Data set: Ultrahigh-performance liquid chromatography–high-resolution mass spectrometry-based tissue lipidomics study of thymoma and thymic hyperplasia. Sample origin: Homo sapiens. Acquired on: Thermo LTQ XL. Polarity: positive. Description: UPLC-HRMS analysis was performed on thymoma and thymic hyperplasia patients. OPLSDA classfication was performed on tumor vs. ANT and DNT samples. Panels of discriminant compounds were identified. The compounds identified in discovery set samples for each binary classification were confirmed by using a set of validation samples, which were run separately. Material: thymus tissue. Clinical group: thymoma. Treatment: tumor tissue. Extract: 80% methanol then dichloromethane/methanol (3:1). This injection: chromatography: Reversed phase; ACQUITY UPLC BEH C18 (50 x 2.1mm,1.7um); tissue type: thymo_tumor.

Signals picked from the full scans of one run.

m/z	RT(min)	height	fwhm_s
794.518	7.55	1.7e4	12
766.617	7.55	1.6e4	7
785.663	7.55	1.5e4	8
770.576	7.55	1.5e4	14
795.541	7.55	1.1e4	13
794.583	7.57	9.0e4	18
794.673	7.57	3.7e4	19
768.659	7.57	3.0e4	14
429.364	7.57	2.2e4	17
572.487	7.57	1.7e4	10
122.125	7.57	1.4e4	10
198.905	7.57	1.2e4	20
732.573	7.57	1.1e4	5
810.564	7.58	4.9e4	12
198.263	7.58	4.8e4	5
167.013	7.58	3.6e4	33
790.570	7.58	2.8e4	13
816.586	7.58	2.3e4	17
818.567	7.58	2.3e4	15
769.543	7.58	2.1e4	19
522.524	7.58	2.1e4	12
702.589	7.58	1.9e4	19
826.557	7.58	1.8e4	17
815.563	7.58	1.6e4	14
767.601	7.58	1.4e4	4
768.639	7.59	3.9e4	16
800.557	7.59	3.4e4	19
170.066	7.59	1.7e4	20
632.524	7.59	1.6e4	32
772.562	7.59	1.4e4	11
904.628	7.59	1.1e4	18
200.125	7.61	3.2e4	8
800.491	7.61	1.7e4	4
794.701	7.61	1.6e4	10
768.674	7.61	1.6e4	9
794.653	7.62	7.0e4	10
795.576	7.62	3.8e4	10
775.594	7.62	2.3e4	19
810.706	7.62	1.5e4	26
794.692	7.64	2.5e4	21
